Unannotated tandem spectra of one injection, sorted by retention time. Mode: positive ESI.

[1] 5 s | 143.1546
56.9652(86);70.0129(179);79.0180(999);88.0232(510);100.1121(22)

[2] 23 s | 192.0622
82.0139(28);86.9927(30);100.0244(118);105.0034(37);110.0089(111);118.0351(39);128.0196(999);129.0200(126);130.0172(21);146.0302(187);147.0308(22);151.0354(128)

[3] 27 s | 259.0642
80.9480(83);82.9450(387);90.9767(113);159.0505(30);191.0772(999);192.0807(71);219.0830(109)

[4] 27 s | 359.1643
80.9480(661);82.9450(843);140.9039(37);142.9008(25);164.0294(28);164.9304(26);177.0250(25);191.0771(999);192.0808(38);198.8626(102);200.8597(172);207.0513(98);214.0068(281);219.0831(29);258.8180(62);359.1646(77)

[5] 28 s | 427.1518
80.9480(999);138.9070(151);164.0295(68);179.0908(77);191.0772(616);192.0806(37);196.8657(245);197.1012(74);219.0827(138);254.8238(185);271.9647(30)

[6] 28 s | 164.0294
62.9822(70);72.0811(32);80.9480(150);82.9451(999);84.0809(25);120.0035(118);130.0867(22);164.0295(77)

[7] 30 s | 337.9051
62.9822(27);80.9480(105);120.0034(195);164.0295(999);191.0408(24);191.0772(457);192.0248(79);219.0831(52);284.0988(30);302.1096(129)

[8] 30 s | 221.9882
62.9821(45);74.0604(34);80.9481(475);82.9451(425);84.0810(34);120.0036(306);129.1028(31);140.9040(200);164.0295(999);165.0333(41)

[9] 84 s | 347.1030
86.0965(55);118.0866(27);158.0601(20);201.1241(20);265.0495(260);283.0603(999);284.0632(113);301.0707(453);302.0737(29);306.0758(132);324.0871(28)

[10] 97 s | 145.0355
60.0449(31);60.9581(117);64.0162(364);72.0093(181);79.0181(28);80.0160(60);81.0145(999);82.0051(34);90.0197(801);91.0103(63);99.0249(35);100.0757(58);100.1120(34);104.0304(70);113.0357(34);118.0653(28);121.9666(57);122.0195(377)

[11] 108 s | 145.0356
60.9581(112);64.0162(273);72.0094(97);80.0161(70);81.0144(999);86.0601(27);89.0211(57);90.0196(720);91.0103(75);99.0249(57);100.0757(29);100.1121(32);103.0505(25);104.0304(24);121.9664(30);122.0195(372);140.9520(24);145.0355(54)

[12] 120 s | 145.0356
60.0448(26);60.9581(110);64.0162(315);72.0092(88);79.0180(44);80.0161(56);81.0145(999);81.0701(26);82.0051(71);86.0602(25);89.0212(57);90.0197(722);91.0102(95);100.0757(27);100.1122(26);118.0654(41);121.9665(44);122.0195(321)

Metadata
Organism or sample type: Staphylococcus aureus
Mass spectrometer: Q Exactive
Preparation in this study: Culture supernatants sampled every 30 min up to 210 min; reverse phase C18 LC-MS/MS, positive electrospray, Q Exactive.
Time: 060 min
Material: culture supernatant
Medium: cation-adjusted Mueller-Hinton broth
Method: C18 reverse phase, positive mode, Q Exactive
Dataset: U01 ReDU-MS2 Staphylococcus Aureus USA300 Orbitrap Tandem MS
Keywords: RPMI, CA-MHB, Exo-metabolomics
